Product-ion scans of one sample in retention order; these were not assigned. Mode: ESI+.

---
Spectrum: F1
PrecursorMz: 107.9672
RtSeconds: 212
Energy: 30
data:
  - [52.9060, 9]
  - [80.0500, 17]
  - [81.0454, 100]
  - [93.0579, 23]
  - [107.9673, 17]

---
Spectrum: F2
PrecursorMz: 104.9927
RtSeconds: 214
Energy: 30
data:
  - [60.0815, 82]
  - [61.0848, 100]
  - [64.0840, 76]
  - [93.0775, 73]

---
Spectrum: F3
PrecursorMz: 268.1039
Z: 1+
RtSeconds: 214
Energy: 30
data:
  - [136.0619, 100]
  - [268.1039, 3]

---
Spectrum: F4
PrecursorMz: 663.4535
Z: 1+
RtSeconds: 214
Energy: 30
data:
  - [57.0706, 3]
  - [383.1407, 8]
  - [439.2034, 43]
  - [495.2661, 100]
  - [551.3286, 14]

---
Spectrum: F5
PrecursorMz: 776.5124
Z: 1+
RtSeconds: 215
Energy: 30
data:
  - [86.0719, 2]
  - [114.0666, 100]

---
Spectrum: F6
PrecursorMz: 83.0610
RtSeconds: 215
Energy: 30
data:
  - [55.0550, 1]
  - [56.0502, 3]
  - [83.0610, 100]

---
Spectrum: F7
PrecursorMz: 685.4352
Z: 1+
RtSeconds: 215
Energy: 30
data:
  - [670.4166, 1]
  - [685.4359, 100]

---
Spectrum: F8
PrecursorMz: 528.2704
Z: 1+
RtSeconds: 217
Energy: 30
data:
  - [114.0666, 100]
  - [119.0857, 3]

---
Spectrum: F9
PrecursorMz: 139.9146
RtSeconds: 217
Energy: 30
data:
  - [74.0972, 96]
  - [82.9096, 59]
  - [85.8850, 72]
  - [98.9758, 100]
  - [113.0463, 92]
  - [116.9861, 81]

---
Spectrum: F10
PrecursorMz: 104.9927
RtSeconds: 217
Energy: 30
data:
  - [60.0815, 65]
  - [61.0848, 100]
  - [65.0449, 43]

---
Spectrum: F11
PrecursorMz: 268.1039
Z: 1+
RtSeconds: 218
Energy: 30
data:
  - [136.0619, 100]
  - [268.1041, 3]

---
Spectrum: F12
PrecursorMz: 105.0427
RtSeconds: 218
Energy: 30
data:
  - [61.0849, 93]
  - [95.9668, 100]

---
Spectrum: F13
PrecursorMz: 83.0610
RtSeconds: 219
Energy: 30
data:
  - [56.0502, 3]
  - [83.0610, 100]

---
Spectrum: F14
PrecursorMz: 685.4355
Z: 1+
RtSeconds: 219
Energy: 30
data:
  - [670.4121, 1]
  - [685.4357, 100]

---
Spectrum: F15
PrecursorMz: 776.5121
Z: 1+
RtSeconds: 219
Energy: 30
data:
  - [86.0719, 2]
  - [114.0666, 100]
  - [495.2662, 1]

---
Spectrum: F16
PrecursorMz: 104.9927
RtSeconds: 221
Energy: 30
data:
  - [61.0848, 100]
  - [71.0143, 77]
  - [93.0059, 70]

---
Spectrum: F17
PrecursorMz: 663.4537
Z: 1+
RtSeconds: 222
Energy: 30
data:
  - [57.0706, 2]
  - [383.1404, 8]
  - [439.2031, 41]
  - [495.2657, 100]
  - [551.3282, 14]

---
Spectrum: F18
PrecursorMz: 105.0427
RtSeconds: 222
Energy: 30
data:
  - [55.9545, 81]
  - [60.0815, 89]
  - [61.0848, 100]
  - [86.9766, 78]

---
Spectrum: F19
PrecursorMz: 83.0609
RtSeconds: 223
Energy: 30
data:
  - [56.0502, 4]
  - [83.0611, 100]

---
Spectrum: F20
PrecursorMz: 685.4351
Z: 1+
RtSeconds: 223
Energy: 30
data:
  - [670.4138, 1]
  - [685.4357, 100]

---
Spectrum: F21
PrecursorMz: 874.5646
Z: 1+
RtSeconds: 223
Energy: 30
data:
  - [94.0656, 3]
  - [119.0606, 3]
  - [195.0915, 2]
  - [212.1183, 100]

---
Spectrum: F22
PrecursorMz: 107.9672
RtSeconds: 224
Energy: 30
data:
  - [70.9564, 12]
  - [80.0499, 17]
  - [81.0453, 100]
  - [93.0578, 31]

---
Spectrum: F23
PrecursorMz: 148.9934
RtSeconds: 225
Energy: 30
data:
  - [89.8806, 67]
  - [121.1105, 100]

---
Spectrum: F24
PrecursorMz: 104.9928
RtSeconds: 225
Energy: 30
data:
  - [54.9174, 50]
  - [60.0816, 58]
  - [61.0848, 100]
  - [63.8868, 59]
  - [82.0802, 50]

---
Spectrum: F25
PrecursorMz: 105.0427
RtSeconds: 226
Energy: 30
data:
  - [60.0815, 60]
  - [61.0848, 100]
  - [83.8937, 59]

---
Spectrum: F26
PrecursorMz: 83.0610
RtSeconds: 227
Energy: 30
data:
  - [56.0502, 4]
  - [83.0610, 100]

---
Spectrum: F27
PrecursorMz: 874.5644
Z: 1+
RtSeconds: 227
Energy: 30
data:
  - [94.0657, 3]
  - [119.0606, 4]
  - [195.0917, 2]
  - [212.1184, 100]

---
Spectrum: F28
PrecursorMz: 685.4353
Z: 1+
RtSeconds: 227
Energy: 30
data:
  - [670.4111, 1]
  - [685.4357, 100]

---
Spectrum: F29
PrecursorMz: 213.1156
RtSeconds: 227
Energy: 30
data:
  - [94.0656, 88]
  - [95.0690, 73]
  - [119.0606, 87]
  - [120.0639, 100]
  - [196.0952, 88]

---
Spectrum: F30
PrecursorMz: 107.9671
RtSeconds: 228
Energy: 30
data:
  - [65.0396, 11]
  - [67.0550, 10]
  - [67.9770, 9]
  - [74.9394, 12]
  - [79.1143, 12]
  - [81.0453, 100]
  - [93.0576, 20]
  - [104.9014, 10]
  - [107.9671, 16]

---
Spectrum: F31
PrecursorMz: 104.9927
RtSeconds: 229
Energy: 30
data:
  - [60.0813, 80]
  - [61.0848, 100]
  - [62.9555, 69]
  - [78.1045, 70]
  - [82.0778, 63]

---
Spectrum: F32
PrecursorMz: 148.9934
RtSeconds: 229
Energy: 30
data:
  - [65.0393, 100]
  - [92.9893, 88]
  - [101.0671, 78]
  - [117.0996, 91]
  - [121.0287, 95]
  - [138.9520, 86]

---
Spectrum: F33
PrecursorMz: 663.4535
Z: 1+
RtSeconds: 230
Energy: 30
data:
  - [57.0706, 3]
  - [383.1407, 8]
  - [439.2034, 43]
  - [495.2661, 100]
  - [551.3287, 14]

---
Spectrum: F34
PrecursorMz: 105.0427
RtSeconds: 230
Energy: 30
data:
  - [60.0815, 84]
  - [61.0848, 100]
  - [73.9679, 55]
  - [102.1125, 59]

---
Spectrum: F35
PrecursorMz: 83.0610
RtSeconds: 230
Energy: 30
data:
  - [55.0550, 1]
  - [56.0502, 4]
  - [83.0610, 100]

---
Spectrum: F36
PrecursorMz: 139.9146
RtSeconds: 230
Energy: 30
data:
  - [70.0406, 58]
  - [74.0971, 50]
  - [98.9758, 89]
  - [105.9398, 48]
  - [113.0459, 100]
  - [116.9860, 58]

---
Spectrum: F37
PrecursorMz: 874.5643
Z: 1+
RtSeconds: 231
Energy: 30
data:
  - [94.0657, 3]
  - [119.0606, 4]
  - [195.0918, 2]
  - [212.1183, 100]

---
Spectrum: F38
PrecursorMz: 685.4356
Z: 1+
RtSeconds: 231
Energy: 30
data:
  - [685.4359, 100]

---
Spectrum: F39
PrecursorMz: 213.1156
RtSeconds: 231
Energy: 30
data:
  - [94.0657, 98]
  - [95.0690, 75]
  - [119.0606, 90]
  - [120.0640, 100]
  - [196.0952, 88]

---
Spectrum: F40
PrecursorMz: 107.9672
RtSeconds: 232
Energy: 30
data:
  - [56.0503, 10]
  - [80.0500, 21]
  - [81.0453, 100]
  - [93.0577, 34]
  - [107.9671, 20]

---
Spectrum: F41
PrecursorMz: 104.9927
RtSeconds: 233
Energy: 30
data:
  - [61.0848, 100]
  - [78.9988, 80]
  - [89.0081, 87]

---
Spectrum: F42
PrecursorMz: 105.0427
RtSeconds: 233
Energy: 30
data:
  - [61.0848, 100]
  - [79.0548, 95]

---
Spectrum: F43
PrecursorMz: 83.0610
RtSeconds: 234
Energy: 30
data:
  - [55.0549, 1]
  - [56.0503, 5]
  - [83.0611, 100]

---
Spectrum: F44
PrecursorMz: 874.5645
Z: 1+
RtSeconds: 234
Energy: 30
data:
  - [94.0657, 3]
  - [119.0607, 3]
  - [195.0918, 2]
  - [212.1184, 100]

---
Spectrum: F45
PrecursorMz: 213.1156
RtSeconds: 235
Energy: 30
data:
  - [94.0657, 100]
  - [95.0690, 77]
  - [119.0607, 89]
  - [120.0640, 97]
  - [196.0954, 89]

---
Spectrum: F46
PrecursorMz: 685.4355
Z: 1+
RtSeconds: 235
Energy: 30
data:
  - [670.4131, 1]
  - [685.4359, 100]

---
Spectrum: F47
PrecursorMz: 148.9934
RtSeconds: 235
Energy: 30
data:
  - [50.9447, 41]
  - [53.9722, 41]
  - [63.0856, 40]
  - [107.9672, 100]

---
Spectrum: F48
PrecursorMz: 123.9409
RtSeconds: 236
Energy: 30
data:
  - [66.0345, 4]
  - [81.0534, 6]
  - [83.0610, 100]
  - [107.0607, 23]

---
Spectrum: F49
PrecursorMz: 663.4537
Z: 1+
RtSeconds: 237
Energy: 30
data:
  - [57.0706, 3]
  - [383.1408, 8]
  - [439.2036, 43]
  - [495.2663, 100]
  - [551.3289, 15]

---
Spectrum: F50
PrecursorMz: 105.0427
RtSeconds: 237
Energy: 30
data:
  - [51.3238, 83]
  - [53.8889, 74]
  - [57.4918, 77]
  - [60.0814, 97]
  - [85.2449, 79]
  - [95.6903, 100]

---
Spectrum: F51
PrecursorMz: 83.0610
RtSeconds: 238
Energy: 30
data:
  - [56.0502, 4]
  - [83.0610, 100]

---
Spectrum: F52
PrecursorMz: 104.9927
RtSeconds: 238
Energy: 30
data:
  - [54.0154, 43]
  - [61.0848, 100]
  - [67.0872, 47]

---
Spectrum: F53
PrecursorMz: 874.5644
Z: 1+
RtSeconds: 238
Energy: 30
data:
  - [94.0657, 3]
  - [119.0606, 4]
  - [195.0917, 2]
  - [212.1184, 100]

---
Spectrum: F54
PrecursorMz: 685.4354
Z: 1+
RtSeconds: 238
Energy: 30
data:
  - [685.4362, 100]

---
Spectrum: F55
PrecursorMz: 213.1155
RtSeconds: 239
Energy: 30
data:
  - [94.0657, 90]
  - [95.0690, 69]
  - [119.0607, 91]
  - [120.0640, 100]
  - [196.0954, 96]

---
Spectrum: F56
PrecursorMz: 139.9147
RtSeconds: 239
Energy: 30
data:
  - [74.0973, 100]
  - [98.9759, 89]
  - [113.0462, 64]
  - [117.0816, 61]

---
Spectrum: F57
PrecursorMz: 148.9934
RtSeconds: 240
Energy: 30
data:
  - [51.0744, 74]
  - [89.0949, 82]
  - [135.8392, 100]

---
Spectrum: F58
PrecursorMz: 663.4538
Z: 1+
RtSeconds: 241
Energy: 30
data:
  - [57.0706, 3]
  - [383.1407, 8]
  - [439.2035, 41]
  - [495.2662, 100]
  - [551.3287, 14]

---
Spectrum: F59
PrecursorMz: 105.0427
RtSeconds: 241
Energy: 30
data:
  - [61.0849, 100]
  - [76.9144, 42]
  - [86.8751, 51]

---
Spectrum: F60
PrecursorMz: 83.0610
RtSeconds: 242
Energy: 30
data:
  - [56.0502, 4]
  - [83.0610, 100]

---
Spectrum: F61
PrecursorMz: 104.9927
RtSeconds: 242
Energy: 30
data:
  - [51.2669, 47]
  - [55.2076, 44]
  - [56.1098, 44]
  - [61.0849, 100]
  - [61.1604, 47]
  - [90.2034, 64]

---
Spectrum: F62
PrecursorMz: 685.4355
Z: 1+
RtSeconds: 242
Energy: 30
data:
  - [670.4114, 1]
  - [685.4358, 100]

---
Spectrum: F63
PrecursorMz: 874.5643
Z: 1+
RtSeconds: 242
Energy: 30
data:
  - [94.0656, 3]
  - [119.0606, 4]
  - [195.0917, 2]
  - [212.1183, 100]

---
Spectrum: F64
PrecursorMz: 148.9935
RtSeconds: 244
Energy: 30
data:
  - [63.0050, 62]
  - [107.9672, 84]
  - [121.0286, 100]
  - [123.1285, 61]

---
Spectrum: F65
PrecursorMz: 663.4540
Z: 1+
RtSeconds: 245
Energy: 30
data:
  - [57.0706, 3]
  - [383.1407, 8]
  - [439.2035, 43]
  - [495.2662, 100]
  - [551.3288, 14]

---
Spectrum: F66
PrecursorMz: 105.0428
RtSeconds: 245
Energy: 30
data:
  - [91.0837, 89]
  - [94.9239, 98]
  - [95.9868, 100]

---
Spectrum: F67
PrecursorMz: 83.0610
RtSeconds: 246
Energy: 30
data:
  - [56.0502, 4]
  - [83.0610, 100]

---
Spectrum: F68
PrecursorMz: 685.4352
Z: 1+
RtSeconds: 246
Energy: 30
data:
  - [670.4135, 1]
  - [685.4359, 100]

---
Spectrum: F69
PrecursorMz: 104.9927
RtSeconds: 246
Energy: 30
data:
  - [54.0477, 59]
  - [61.0848, 100]
  - [65.0504, 60]
  - [65.9811, 54]

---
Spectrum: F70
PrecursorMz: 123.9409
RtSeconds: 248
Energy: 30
data:
  - [81.0534, 6]
  - [83.0610, 100]
  - [96.0449, 5]
  - [107.0608, 25]

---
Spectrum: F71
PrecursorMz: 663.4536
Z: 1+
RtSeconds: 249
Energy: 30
data:
  - [57.0706, 2]
  - [383.1406, 7]
  - [439.2033, 40]
  - [495.2660, 100]
  - [551.3286, 15]

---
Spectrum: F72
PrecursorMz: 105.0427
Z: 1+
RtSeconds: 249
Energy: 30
data:
  - [52.3315, 100]
  - [59.0691, 96]
  - [62.7809, 71]
  - [64.0604, 77]
  - [99.4543, 94]

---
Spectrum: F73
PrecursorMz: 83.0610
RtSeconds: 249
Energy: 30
data:
  - [56.0502, 4]
  - [83.0610, 100]

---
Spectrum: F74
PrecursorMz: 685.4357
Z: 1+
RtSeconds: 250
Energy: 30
data:
  - [685.4355, 100]

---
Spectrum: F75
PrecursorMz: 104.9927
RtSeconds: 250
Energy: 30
data:
  - [61.0847, 100]
  - [77.8824, 54]

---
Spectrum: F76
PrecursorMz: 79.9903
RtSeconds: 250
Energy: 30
data:
  - [50.9331, 31]
  - [53.0393, 100]
  - [55.0494, 32]

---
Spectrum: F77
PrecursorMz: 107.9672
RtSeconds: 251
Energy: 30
data:
  - [78.9163, 12]
  - [81.0453, 100]
  - [93.0578, 29]

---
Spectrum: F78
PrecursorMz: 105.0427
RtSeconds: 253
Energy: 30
data:
  - [60.0815, 61]
  - [61.0848, 100]
  - [62.9285, 56]
  - [93.0678, 56]

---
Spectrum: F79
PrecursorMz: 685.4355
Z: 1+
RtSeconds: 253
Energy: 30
data:
  - [670.4098, 1]
  - [685.4358, 100]

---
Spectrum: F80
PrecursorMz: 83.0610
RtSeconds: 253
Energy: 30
data:
  - [56.0502, 4]
  - [83.0610, 100]

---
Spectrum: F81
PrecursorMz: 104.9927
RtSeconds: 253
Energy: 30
data:
  - [52.9000, 70]
  - [61.0849, 100]

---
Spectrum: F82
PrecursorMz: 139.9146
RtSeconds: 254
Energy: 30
data:
  - [74.0972, 83]
  - [81.0143, 49]
  - [84.0182, 52]
  - [92.0584, 55]
  - [98.9759, 93]
  - [113.0462, 100]
  - [133.9520, 49]

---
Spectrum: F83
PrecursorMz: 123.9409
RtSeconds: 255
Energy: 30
data:
  - [66.0345, 5]
  - [81.0534, 6]
  - [83.0610, 100]
  - [107.0607, 23]

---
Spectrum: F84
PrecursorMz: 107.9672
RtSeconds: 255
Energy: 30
data:
  - [67.0549, 17]
  - [80.0501, 12]
  - [81.0453, 100]
  - [93.0578, 32]

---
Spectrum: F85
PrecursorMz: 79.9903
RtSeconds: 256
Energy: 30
data:
  - [53.0393, 100]

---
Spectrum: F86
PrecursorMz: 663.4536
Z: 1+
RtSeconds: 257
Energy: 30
data:
  - [57.0706, 3]
  - [383.1408, 8]
  - [439.2035, 41]
  - [495.2662, 100]
  - [551.3287, 14]

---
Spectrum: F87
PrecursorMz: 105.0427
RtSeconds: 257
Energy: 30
data:
  - [52.9650, 43]
  - [61.0849, 100]
  - [101.8605, 46]

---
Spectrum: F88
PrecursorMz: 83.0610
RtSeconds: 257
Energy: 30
data:
  - [56.0502, 4]
  - [83.0610, 100]

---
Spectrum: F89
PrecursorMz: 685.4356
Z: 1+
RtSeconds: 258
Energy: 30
data:
  - [670.4148, 1]
  - [685.4359, 100]

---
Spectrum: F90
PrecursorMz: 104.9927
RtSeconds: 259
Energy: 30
data:
  - [61.0848, 100]
  - [65.9227, 70]
  - [69.8933, 55]

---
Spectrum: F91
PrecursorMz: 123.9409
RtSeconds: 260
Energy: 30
data:
  - [81.0535, 7]
  - [83.0610, 100]
  - [96.0448, 4]
  - [107.0608, 19]

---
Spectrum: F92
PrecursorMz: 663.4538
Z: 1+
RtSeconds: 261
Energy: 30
data:
  - [57.0706, 3]
  - [383.1406, 8]
  - [439.2032, 43]
  - [495.2659, 100]
  - [551.3285, 14]

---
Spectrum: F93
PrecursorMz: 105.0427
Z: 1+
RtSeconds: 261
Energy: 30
data:
  - [60.0815, 64]
  - [61.0847, 100]

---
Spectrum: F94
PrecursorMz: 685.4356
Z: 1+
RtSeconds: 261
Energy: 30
data:
  - [670.4117, 1]
  - [685.4360, 100]

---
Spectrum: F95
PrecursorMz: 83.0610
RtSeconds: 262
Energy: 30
data:
  - [56.0502, 3]
  - [83.0610, 100]

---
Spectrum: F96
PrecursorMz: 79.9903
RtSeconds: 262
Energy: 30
data:
  - [53.0393, 100]

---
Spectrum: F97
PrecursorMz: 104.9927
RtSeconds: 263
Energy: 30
data:
  - [60.0815, 45]
  - [61.0849, 100]
  - [65.0594, 38]
  - [74.0361, 30]
  - [85.8847, 37]

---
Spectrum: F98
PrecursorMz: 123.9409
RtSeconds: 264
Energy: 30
data:
  - [81.0534, 6]
  - [83.0610, 100]
  - [96.0448, 4]
  - [107.0608, 21]

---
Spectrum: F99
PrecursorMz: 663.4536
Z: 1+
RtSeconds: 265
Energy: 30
data:
  - [57.0706, 3]
  - [383.1405, 8]
  - [439.2033, 41]
  - [495.2660, 100]
  - [551.3286, 14]

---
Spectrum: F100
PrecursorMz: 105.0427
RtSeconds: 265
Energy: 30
data:
  - [60.0813, 100]
  - [61.0849, 92]
  - [85.8866, 77]
  - [102.8546, 65]

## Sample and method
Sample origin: Mus musculus
MS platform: Thermo Q Exactive HF-X Orbitrap
Sample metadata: extract: acetonitrile/methanol/water 4/4/2; method: HILIC positive mode; material: Liver; treatment: fasting 18 h; genotype: hepatic Pptc7 knockout; chromatography: HILIC; Merck ZIC-HILIC (2.1x100 mm, 3.5 μm)
Project: Metabolite analysis of hepatic Pptc7-ko mice under fed or fasting conditions
